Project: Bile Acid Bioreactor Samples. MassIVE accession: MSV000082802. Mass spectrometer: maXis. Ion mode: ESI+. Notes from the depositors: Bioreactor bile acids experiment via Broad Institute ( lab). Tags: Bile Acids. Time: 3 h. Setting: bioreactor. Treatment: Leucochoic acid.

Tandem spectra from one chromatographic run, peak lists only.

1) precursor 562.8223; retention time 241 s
344.1810 | 100
227.1028 | 64
171.1491 | 54
199.1438 | 50
199.1077 | 34
455.2642 | 31
342.1806 | 22
345.1845 | 20
245.1145 | 20
326.1706 | 19
472.2919 | 16
118.0867 | 16
229.1169 | 15
555.3300 | 11
456.2683 | 11
247.1275 | 10
427.2701 | 9
486.2704 | 9
228.1040 | 8
292.1659 | 8
454.2215 | 7
172.1520 | 7
473.2961 | 6
200.1463 | 5
209.0903 | 5
120.0803 | 5
230.1139 | 5
340.6925 | 4

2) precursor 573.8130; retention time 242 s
171.1498 | 100
474.7452 | 67
199.1447 | 64
344.1812 | 45
230.1166 | 39
475.2460 | 33
227.1026 | 27
426.2179 | 18
199.1086 | 16
229.1552 | 14
425.2106 | 14
345.1810 | 13
172.1528 | 12
475.7448 | 11
326.1689 | 10
342.1823 | 10
455.2561 | 10
245.1192 | 9
302.1518 | 9
195.1142 | 7
229.1171 | 6
217.1315 | 6
277.1575 | 6
126.0521 | 6
228.1146 | 6
200.1440 | 6
426.7186 | 6
213.0909 | 5

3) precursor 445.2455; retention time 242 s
136.0758 | 100
229.1549 | 89
383.2332 | 55
235.1451 | 49
217.1312 | 46
245.1292 | 43
286.1743 | 32
155.0819 | 32
230.1582 | 28
399.2007 | 21
263.1380 | 16
236.1519 | 12
252.1319 | 12
400.2087 | 12
183.1479 | 11
137.0784 | 10
302.1516 | 9
254.1452 | 9
246.1379 | 8
384.2355 | 8
240.1702 | 8
372.2126 | 7
325.1858 | 6
360.1886 | 6
397.2358 | 6
270.1445 | 6
157.0829 | 6
154.0876 | 6

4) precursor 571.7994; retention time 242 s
474.7415 | 100
171.1491 | 83
344.1812 | 53
199.1440 | 53
475.2434 | 52
230.1143 | 27
227.1022 | 23
199.1070 | 18
475.7425 | 17
426.2214 | 14
195.1124 | 11
326.1719 | 11
455.2630 | 10
118.0852 | 10
345.1821 | 9
217.1328 | 9
228.1083 | 8
342.1802 | 8
126.0549 | 8
245.1172 | 8
566.2975 | 8
365.2223 | 8
229.1190 | 7
426.7216 | 7
425.2105 | 7
337.2223 | 6
292.1625 | 6
197.1319 | 6

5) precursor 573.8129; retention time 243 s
474.7453 | 100
171.1492 | 81
199.1445 | 59
475.2470 | 49
344.1820 | 31
475.7482 | 19
227.1017 | 18
230.1153 | 17
199.1090 | 16
426.2176 | 12
172.1515 | 10
425.2100 | 9
455.2629 | 8
200.1458 | 8
229.1566 | 8
345.1794 | 7
245.1167 | 7
229.1226 | 7
426.7173 | 6
326.1710 | 6
342.1816 | 6
197.1268 | 6
195.1113 | 5
118.0871 | 5
425.7122 | 5
217.1353 | 5
302.1516 | 5
472.2963 | 5

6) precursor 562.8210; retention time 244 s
344.1813 | 100
227.1026 | 72
171.1493 | 57
199.1440 | 42
199.1077 | 35
455.2651 | 34
245.1153 | 27
342.1823 | 19
345.1835 | 19
472.2919 | 19
118.0860 | 19
229.1187 | 18
326.1709 | 17
555.3303 | 13
486.2702 | 12
427.2706 | 9
292.1674 | 9
456.2678 | 8
340.6934 | 8
247.1286 | 8
228.1059 | 8
454.2286 | 6
358.2125 | 6
217.1340 | 6
343.1864 | 6
172.1523 | 6
405.2130 | 6
200.1464 | 5

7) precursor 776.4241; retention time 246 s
245.1129 | 100
725.4127 | 27
726.4240 | 17
246.1173 | 16
230.1136 | 12
583.3163 | 10
331.1580 | 9
229.1564 | 7
708.4115 | 6
697.4264 | 6
707.4163 | 6
86.0931 | 5
296.1965 | 5
395.2615 | 4
598.3569 | 4
683.3843 | 4
626.3468 | 4
464.2270 | 4
244.1227 | 4
373.1732 | 4
213.1223 | 4
727.4235 | 3
474.2130 | 3
379.2316 | 3

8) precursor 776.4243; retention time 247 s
245.1140 | 100
725.4177 | 25
246.1155 | 15
726.4324 | 11
583.3304 | 9
229.1527 | 7
707.4089 | 7
230.1149 | 7
331.1613 | 5
708.3974 | 5
608.3387 | 4
626.3531 | 4
244.1286 | 4
584.3268 | 4
430.2279 | 4
397.2441 | 3
527.2831 | 3

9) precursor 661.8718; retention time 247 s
245.1136 | 100
496.3112 | 12
230.1130 | 11
583.3260 | 11
148.0616 | 6
584.3311 | 5
246.1174 | 5
397.2532 | 4
593.3690 | 4
229.1588 | 4
242.1486 | 4
356.1501 | 3
342.1812 | 3

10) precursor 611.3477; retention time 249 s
245.1145 | 100
583.3228 | 15
246.1177 | 14
342.1839 | 10
209.0865 | 8
296.1991 | 7
395.2722 | 6
244.1305 | 5
396.2621 | 5
86.0973 | 5
169.1363 | 5
584.3215 | 5
197.1278 | 4
227.1011 | 4
492.3327 | 4
247.1308 | 4
201.1240 | 3
297.2065 | 3

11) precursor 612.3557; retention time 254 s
344.1810 | 100
199.1442 | 93
227.1022 | 51
171.1488 | 45
245.1133 | 44
583.3216 | 41
455.2671 | 25
345.1858 | 21
199.1103 | 19
342.1823 | 15
200.1467 | 13
395.2650 | 12
298.2115 | 12
287.1487 | 10
229.1561 | 10
228.1116 | 10
197.1298 | 10
454.2293 | 9
584.3173 | 9
296.1935 | 9
229.1164 | 9
118.0887 | 9
326.1711 | 8
246.1210 | 8
169.1310 | 7
172.1534 | 7
247.1300 | 7
195.1098 | 6

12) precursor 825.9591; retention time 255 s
344.1793 | 100
725.4216 | 49
726.4178 | 24
707.4059 | 16
626.3471 | 16
708.4126 | 12
345.1853 | 11
583.3237 | 11
227.1008 | 11
627.3589 | 11
230.1130 | 9
229.1525 | 9
244.1325 | 6
245.1147 | 6
331.1609 | 6
326.1690 | 5
472.2358 | 5
473.2543 | 5
395.2432 | 4
360.1801 | 4
727.4416 | 4
430.2253 | 4
284.1280 | 4
346.1866 | 4
585.3346 | 3
584.3440 | 3
312.1522 | 3
326.2085 | 3

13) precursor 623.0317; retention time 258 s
540.0065 | 100
623.0316 | 94
477.9893 | 41
558.0166 | 29
393.9714 | 23
455.9859 | 23
475.9937 | 23
415.9741 | 18
541.0114 | 13
413.9777 | 13
331.9542 | 10
351.9592 | 9
457.9807 | 8
289.9437 | 6
478.9861 | 5
353.9547 | 4
559.0217 | 4
395.9658 | 4

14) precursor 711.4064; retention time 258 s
344.1829 | 100
345.1844 | 29
496.3205 | 21
227.1046 | 17
583.3230 | 10
346.1866 | 9
585.3328 | 7
584.3200 | 6
247.1259 | 6
472.2302 | 6
229.1506 | 5
326.1761 | 5
398.2504 | 5
468.3211 | 5
397.2413 | 5
215.1410 | 4
242.1547 | 4
399.2542 | 4
622.0270 | 4
102.0559 | 4
230.1185 | 4
296.2057 | 3
245.1171 | 3
454.2286 | 3
200.1156 | 3
244.1326 | 3
515.1890 | 3

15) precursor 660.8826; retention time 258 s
344.1815 | 100
227.1058 | 26
345.1866 | 25
296.1989 | 22
395.2693 | 19
229.1568 | 13
455.2609 | 12
199.1089 | 11
197.1327 | 11
326.1662 | 10
583.3300 | 9
229.1185 | 7
228.1088 | 7
247.1362 | 6
641.0154 | 6
245.1100 | 5
584.3196 | 5
242.1520 | 5
473.2469 | 5
342.1806 | 5
120.0829 | 5
360.1880 | 5
200.1085 | 5
297.2047 | 5
396.2735 | 5
170.1372 | 4
346.1875 | 4
291.1613 | 4

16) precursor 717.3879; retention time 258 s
245.1128 | 100
508.2754 | 37
409.2089 | 34
583.3231 | 27
607.3435 | 25
246.1146 | 17
455.2697 | 11
608.3502 | 10
381.2193 | 10
584.3253 | 9
480.2805 | 9
344.1797 | 8
342.1847 | 7
373.1733 | 7
410.2081 | 6
509.2759 | 6
555.3317 | 6
585.3362 | 5
227.1124 | 5
310.1419 | 5
355.1595 | 4
356.1443 | 4
345.1882 | 4
395.2610 | 4
382.2214 | 4
242.1508 | 4
247.1170 | 4
244.1233 | 3

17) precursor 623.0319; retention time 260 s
540.0059 | 100
623.0305 | 87
477.9886 | 42
558.0169 | 29
393.9691 | 23
475.9935 | 21
455.9868 | 18
415.9725 | 18
413.9760 | 16
541.0087 | 12
351.9625 | 10
331.9537 | 9
457.9818 | 6
353.9559 | 5
333.9481 | 5
478.9843 | 5
349.9620 | 4
269.9395 | 4
395.9687 | 4
289.9426 | 4
373.9644 | 4
559.0173 | 4
287.9498 | 4

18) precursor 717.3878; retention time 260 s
245.1131 | 100
508.2733 | 38
583.3215 | 34
409.2059 | 28
607.3394 | 19
509.2784 | 15
584.3230 | 12
608.3553 | 11
246.1149 | 10
381.2157 | 9
342.1794 | 9
455.2664 | 8
382.2134 | 7
480.2801 | 7
244.1300 | 5
268.2022 | 5
169.1342 | 4
410.2066 | 4
310.1402 | 4
585.3386 | 4
355.1616 | 4
395.2632 | 3
481.2784 | 3
579.3594 | 3
326.2112 | 3

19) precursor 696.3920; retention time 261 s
245.1132 | 100
200.1381 | 27
228.1354 | 21
455.2701 | 14
583.3346 | 11
622.0291 | 8
373.1800 | 8
230.1169 | 7
183.1087 | 7
246.1161 | 7
584.3296 | 7
229.1528 | 7
314.1834 | 6
342.1906 | 6
203.1066 | 6
355.1603 | 5
339.1325 | 5
466.2691 | 5
358.2216 | 5
254.1612 | 5
638.3507 | 5
472.2882 | 4
338.1389 | 4
627.2656 | 4
683.4058 | 4
682.3934 | 4
429.1961 | 4
486.2686 | 4

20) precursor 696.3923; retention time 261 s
245.1131 | 100
200.1380 | 34
583.3202 | 28
228.1358 | 17
246.1180 | 14
584.3298 | 12
342.1838 | 8
230.1140 | 7
638.3546 | 6
486.2715 | 6
227.1059 | 6
120.0811 | 5
455.2559 | 5
229.1365 | 5
343.1710 | 5
344.1841 | 4
373.1805 | 4
409.2447 | 4
260.1076 | 4
355.1596 | 3
247.1116 | 3
472.2986 | 3
555.3354 | 3
169.1339 | 3
360.2017 | 3
456.2639 | 3

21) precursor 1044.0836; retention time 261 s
245.1140 | 100
827.4333 | 41
828.4401 | 19
373.1744 | 16
246.1184 | 12
583.3143 | 10
829.4195 | 9
535.3151 | 6
374.1691 | 5
947.5681 | 4
927.5005 | 4
978.7316 | 4
230.1083 | 4
544.3051 | 4
247.1145 | 4
359.1484 | 4
840.2178 | 4
874.5549 | 3
936.6344 | 3
909.6878 | 3

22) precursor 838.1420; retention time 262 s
245.1150 | 100
583.3246 | 19
653.3646 | 17
735.0941 | 15
827.4162 | 9
246.1182 | 9
584.3284 | 9
373.1731 | 9
418.1685 | 9
654.3876 | 8
344.1807 | 7
828.4370 | 7
244.1330 | 6
455.2644 | 6
356.1400 | 6
644.0165 | 5
583.3688 | 5
825.9685 | 5
620.3312 | 5
628.1389 | 5
409.2474 | 4
729.2291 | 4
342.1820 | 4
486.2592 | 4
829.4564 | 4
488.7629 | 4
208.1078 | 4
320.1758 | 4

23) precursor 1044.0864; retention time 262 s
245.1132 | 100
827.4337 | 33
828.4329 | 20
246.1166 | 13
373.1695 | 7
583.3206 | 6
926.5120 | 4
865.4955 | 3
374.1734 | 3

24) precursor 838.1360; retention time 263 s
245.1150 | 100
653.3613 | 21
583.3250 | 19
246.1140 | 15
654.3580 | 9
230.1144 | 7
373.1715 | 6
827.4248 | 6
340.1614 | 6
101.0719 | 5
296.1910 | 5
455.2684 | 5
344.1850 | 4
429.7494 | 4
683.4139 | 4
828.4232 | 4
636.3430 | 4
644.0283 | 4
624.3583 | 4
635.3450 | 4
584.3152 | 4
272.1709 | 3
342.1728 | 3
237.1731 | 3
635.3871 | 3
638.3607 | 3
496.3339 | 3
812.3288 | 3

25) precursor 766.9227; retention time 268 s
508.2779 | 100
344.1825 | 91
607.3411 | 44
583.3228 | 32
409.2068 | 31
608.3477 | 22
381.2143 | 16
509.2755 | 15
480.2816 | 14
584.3229 | 14
345.1857 | 11
227.1046 | 10
292.1305 | 9
169.1301 | 7
215.1401 | 7
310.1373 | 6
455.2626 | 6
622.0379 | 6
342.1839 | 6
585.3202 | 5
279.1291 | 5
199.1113 | 5
230.1075 | 4
395.2664 | 4
579.3439 | 4
411.2097 | 4
481.2820 | 4
510.3041 | 4

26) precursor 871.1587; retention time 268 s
344.1808 | 100
653.3746 | 18
345.1816 | 18
227.1008 | 17
638.3546 | 13
583.3240 | 12
654.3577 | 12
343.1963 | 9
655.3688 | 9
245.1091 | 8
725.4614 | 8
173.1360 | 7
697.3491 | 7
781.6957 | 6
175.0345 | 6
396.2752 | 5
534.2709 | 5

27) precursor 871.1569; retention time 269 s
344.1837 | 100
345.1867 | 25
653.3635 | 24
583.3242 | 18
227.1021 | 7
638.3500 | 7
654.3621 | 5
395.2679 | 4
296.1961 | 4
245.1173 | 4
230.1181 | 4
86.0953 | 3
868.4685 | 3
454.2537 | 3
587.3373 | 3
383.2491 | 3
655.3835 | 3
213.1263 | 3
227.1470 | 3

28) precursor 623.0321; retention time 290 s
540.0065 | 100
623.0336 | 93
477.9893 | 40
558.0162 | 30
475.9926 | 22
393.9727 | 21
455.9861 | 16
415.9720 | 15
541.0115 | 15
413.9757 | 14
331.9527 | 9
351.9592 | 8
478.9878 | 5
457.9830 | 5
311.9482 | 5
291.9375 | 5
289.9463 | 5
352.9457 | 4
391.9751 | 4
559.0237 | 4
373.9659 | 4
329.9580 | 4
269.9338 | 4

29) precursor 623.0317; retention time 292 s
540.0064 | 100
623.0325 | 97
477.9890 | 41
558.0164 | 36
475.9949 | 22
455.9871 | 20
393.9707 | 19
541.0046 | 15
415.9725 | 13
413.9785 | 13
331.9522 | 9
289.9452 | 8
351.9612 | 7
457.9851 | 6
373.9626 | 5
353.9560 | 5
416.9596 | 5
329.9605 | 5
333.9509 | 4
287.9510 | 4

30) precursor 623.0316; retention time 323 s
540.0071 | 100
623.0339 | 92
477.9902 | 38
558.0176 | 23
475.9948 | 21
393.9713 | 19
455.9872 | 19
415.9716 | 18
413.9761 | 12
331.9509 | 11
289.9437 | 10
541.0128 | 9
351.9608 | 9
353.9587 | 6
395.9677 | 6
559.0178 | 5
457.9848 | 5
333.9449 | 4
291.9415 | 4
478.9940 | 4
125.9894 | 4
